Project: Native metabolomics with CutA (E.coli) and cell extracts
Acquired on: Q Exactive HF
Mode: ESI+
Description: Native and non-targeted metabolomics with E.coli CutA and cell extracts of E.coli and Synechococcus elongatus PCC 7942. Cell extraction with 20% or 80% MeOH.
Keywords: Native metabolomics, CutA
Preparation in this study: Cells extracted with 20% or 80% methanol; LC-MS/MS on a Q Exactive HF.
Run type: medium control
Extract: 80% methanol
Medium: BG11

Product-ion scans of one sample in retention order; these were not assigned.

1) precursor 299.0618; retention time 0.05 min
285.0282 999
268.9966 359
91.0579 269
283.0494 171
73.0474 124
227.0401 98
299.0627 78
93.0546 61
267.0186 50
225.0430 46

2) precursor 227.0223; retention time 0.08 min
65.8876 999
63.9177 967
104.2522 908
59.5680 830
51.3933 825

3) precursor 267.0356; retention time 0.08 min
91.0578 999
73.0475 546
229.0014 290
252.9832 245
267.0347 127
265.0201 108
227.0222 99
247.0119 72
224.1969 46
225.0424 46

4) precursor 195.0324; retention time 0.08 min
195.0324 999
167.0552 548
169.0351 437
59.0083 344

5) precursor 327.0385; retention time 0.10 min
91.0579 999
73.0475 361
268.9788 288
285.0091 189
270.9930 136
289.0007 55
144.8939 43
150.8381 42

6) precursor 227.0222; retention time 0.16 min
57.0706 999
182.7113 817
115.1401 722
63.4981 657

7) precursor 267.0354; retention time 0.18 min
91.0579 999
73.0475 506
229.0015 273
252.9832 215
267.0347 143
265.0205 108
227.0225 91
247.0120 55
225.0431 54
251.0043 51

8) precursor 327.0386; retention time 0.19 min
91.0579 999
268.9784 327
73.0474 317
285.0093 215
220.8433 170
270.9935 160
289.0039 51
164.9502 47
93.0363 40

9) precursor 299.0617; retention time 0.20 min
285.0280 999
268.9967 340
91.0579 245
283.0508 172
73.0475 120
227.0402 87
93.0545 66
267.0184 61
299.0612 55
225.0421 47

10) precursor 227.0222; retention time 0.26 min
219.5008 999
69.0706 247
150.3199 218
83.0865 199
84.2070 197
182.7665 177
102.5780 175
78.2251 167

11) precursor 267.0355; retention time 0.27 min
91.0578 999
73.0474 549
229.0013 309
252.9830 202
265.0187 131
267.0347 121
227.0225 75
247.0123 64
224.0294 44

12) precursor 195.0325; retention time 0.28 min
195.0325 999
131.7864 428
167.0546 385
55.1532 370
50.0189 370
60.8687 344

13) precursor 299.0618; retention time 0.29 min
285.0283 999
299.0623 349
268.9965 319
91.0580 244
283.0513 135
224.2589 97
73.0474 94
93.0544 66
75.0440 47
158.0324 45

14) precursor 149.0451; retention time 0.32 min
91.0579 999
149.0443 505
93.0376 406
121.0285 404
73.0475 395
75.0268 229
65.0392 181
115.9698 142
134.9737 129
121.0389 128

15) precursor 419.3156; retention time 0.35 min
71.0862 999
149.0235 754
57.0706 496
85.1017 441

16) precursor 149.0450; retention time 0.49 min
91.0580 999
93.0374 596
149.0451 522
73.0474 417
121.0285 373
75.0266 235
65.0393 167

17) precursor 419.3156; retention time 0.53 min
71.0862 999
149.0233 910
57.0705 525
85.1018 455

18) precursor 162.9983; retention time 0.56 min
139.9822 999
116.9664 457
151.0183 258
80.9455 229
97.0082 206
145.0078 132
133.0076 80
98.9561 78
137.0390 64
135.0225 55

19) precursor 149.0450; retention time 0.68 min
91.0581 999
121.0285 895
149.0447 585
73.0472 406
93.0367 347
65.0391 289
121.0374 208
75.0265 199
112.0283 194
145.8622 165

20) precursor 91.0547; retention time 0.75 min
91.0545 999
88.0048 350
65.0392 249
89.0024 200
57.9354 154
75.9359 141
59.9310 83
76.9957 75
72.9377 72
56.9655 57

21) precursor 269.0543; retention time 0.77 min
176.9920 999
149.0124 900
177.0073 732
195.0011 376
131.0017 284
167.0224 223
195.0215 208
213.0008 154
115.0367 143
251.0287 62

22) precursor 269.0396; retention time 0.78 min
176.9918 999
269.0397 739
149.0125 462
195.0018 450
177.0072 336
115.0368 186
131.0014 129
167.0224 124
213.0011 99
195.0181 75

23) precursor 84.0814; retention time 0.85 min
84.0813 999
56.0502 244
55.0549 114
66.0868 30

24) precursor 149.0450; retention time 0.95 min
91.0579 999
93.0374 578
149.0445 539
121.0283 435
73.0474 409
75.0267 207
65.0391 151
121.0389 112
73.9759 93

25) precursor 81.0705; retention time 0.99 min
81.0705 999
79.0548 919
53.0394 237
56.9654 92
54.0346 74

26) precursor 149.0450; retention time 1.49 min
91.0579 999
93.0371 451
149.0453 419
73.0475 353
121.0285 343
75.0266 255
65.0391 159
121.0383 85
133.1098 79
82.9697 73

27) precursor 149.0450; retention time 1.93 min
91.0578 999
93.0373 498
149.0448 481
73.0474 414
121.0287 381
75.0265 210
65.0392 107

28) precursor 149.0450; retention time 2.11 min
91.0579 999
93.0372 535
149.0448 458
73.0474 389
121.0285 276
75.0268 184
121.0384 109
65.0391 106

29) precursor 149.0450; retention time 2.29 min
91.0579 999
93.0373 588
149.0446 484
73.0472 362
75.0268 298
121.0284 289
65.0393 170
121.0381 94
138.9863 89
115.9697 75

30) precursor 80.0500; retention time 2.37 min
80.0500 999
53.0029 636
53.9981 107
78.3843 57
